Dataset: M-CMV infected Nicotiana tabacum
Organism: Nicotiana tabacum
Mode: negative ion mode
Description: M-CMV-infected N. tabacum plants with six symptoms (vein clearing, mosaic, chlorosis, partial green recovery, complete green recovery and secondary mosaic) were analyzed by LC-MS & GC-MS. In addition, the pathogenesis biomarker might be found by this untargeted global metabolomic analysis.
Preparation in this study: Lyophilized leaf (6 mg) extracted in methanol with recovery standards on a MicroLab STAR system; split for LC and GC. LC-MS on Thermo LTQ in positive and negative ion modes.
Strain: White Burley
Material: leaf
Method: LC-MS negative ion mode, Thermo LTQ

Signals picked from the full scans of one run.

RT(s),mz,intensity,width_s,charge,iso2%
184,372.4,9.7e2,7,-,-
184,485.3,4.0e3,2,1,14
184,643.2,3.2e3,3,-,-
184,250.8,2.8e3,6,1,-
184,248.2,1.6e3,3,-,-
184,178.1,1.3e3,8,-,-
184,439.2,1.1e3,3,-,-
185,403.3,5.8e3,4,1,-
185,220.3,9.5e2,4,-,-
185,670.4,7.7e2,4,-,-
185,324.4,7.4e2,6,-,-
185,233.1,7.4e2,12,-,-
185,507.4,7.1e2,7,-,-
185,368.9,1.7e3,2,-,-
185,684.4,1.6e3,2,-,-
185,359.3,1.4e3,3,-,-
185,407.3,9.9e2,5,-,-
185,316.4,8.9e2,4,-,-
185,615.3,8.5e2,5,-,-
185,320.4,8.3e2,4,-,-
185,551.4,7.9e2,4,-,-
185,509.7,7.2e2,3,-,-
185,423.0,7.1e2,9,-,-
186,716.3,3.2e3,2,1,19
186,236.8,2.8e3,20,-,-
186,362.2,2.7e3,2,1,-
186,317.4,1.9e3,7,-,-
186,448.3,1.7e3,3,-,-
186,747.4,1.1e3,2,1,-
186,708.4,1.1e3,3,-,-
186,431.3,1.0e3,6,-,-
186,314.4,8.0e2,6,-,-
186,745.9,7.8e2,4,-,-
186,249.2,2.2e3,2,-,-
186,445.4,1.7e3,5,-,-
186,724.5,1.6e3,2,1,-
186,415.2,1.5e3,2,1,-
186,423.4,8.1e2,3,-,-
187,417.2,1.7e3,3,1,-
187,437.3,1.1e3,2,-,-
187,472.4,8.0e2,10,-,-
187,405.3,1.1e3,4,-,-
187,478.4,1.0e3,3,-,-
187,474.4,9.6e2,5,1,-
187,645.2,1.7e3,2,-,-
187,280.2,1.1e3,6,-,-
187,383.0,8.4e2,4,-,-
187,508.4,7.4e2,6,-,-
188,146.0,5.0e3,13,-,-
188,481.3,2.6e3,4,-,-
188,471.0,1.7e3,2,-,-
188,449.6,1.3e3,3,-,-
188,766.9,8.3e2,2,-,-
188,643.3,3.1e3,2,1,-
188,545.2,2.5e3,2,1,-
188,552.8,1.6e3,2,-,-
188,429.8,1.6e3,1,-,-
188,409.3,1.2e3,3,-,-
188,450.2,1.0e3,3,-,-
188,642.5,1.0e3,7,-,-
188,446.4,7.9e2,9,-,-
188,776.3,7.5e2,7,-,-
189,479.3,6.3e3,2,1,-
189,214.2,4.0e3,3,-,-
189,207.0,3.1e3,2,-,-
189,261.1,1.8e3,6,-,-
189,267.1,1.3e3,6,-,-
189,572.5,7.5e2,4,-,-
190,300.3,1.9e3,4,-,-
190,361.4,1.5e3,2,-,-
190,365.3,9.7e2,2,-,-
190,314.9,8.4e2,6,-,-
190,779.8,4.1e3,2,1,-
190,319.5,1.3e3,4,-,-
190,429.2,1.1e3,5,-,-
190,419.3,9.7e2,2,-,-
190,775.9,9.1e2,3,-,-
190,393.4,8.5e2,6,-,-
190,764.2,7.9e2,3,-,-
190,527.1,7.6e2,4,-,-
191,328.0,6.2e3,3,1,19
191,325.9,5.0e3,3,-,-
191,511.1,4.2e3,2,1,-
191,770.2,4.0e3,2,1,-
191,768.1,4.0e3,2,1,-
191,507.1,3.9e3,2,1,-
191,305.1,3.3e3,2,-,-
191,754.1,2.8e3,2,1,-
191,521.3,2.6e3,3,-,-
191,305.9,2.5e3,2,-,-
191,278.0,2.1e3,2,-,-
191,290.0,1.9e3,4,-,-
191,335.2,1.5e3,2,-,-
191,371.4,1.5e3,2,-,-
191,431.3,1.4e3,2,-,-
191,772.2,1.3e3,4,-,-
191,756.0,1.2e3,3,-,-
191,773.8,1.2e3,2,1,-
191,541.0,1.2e3,4,-,-
191,750.2,1.1e3,2,-,-
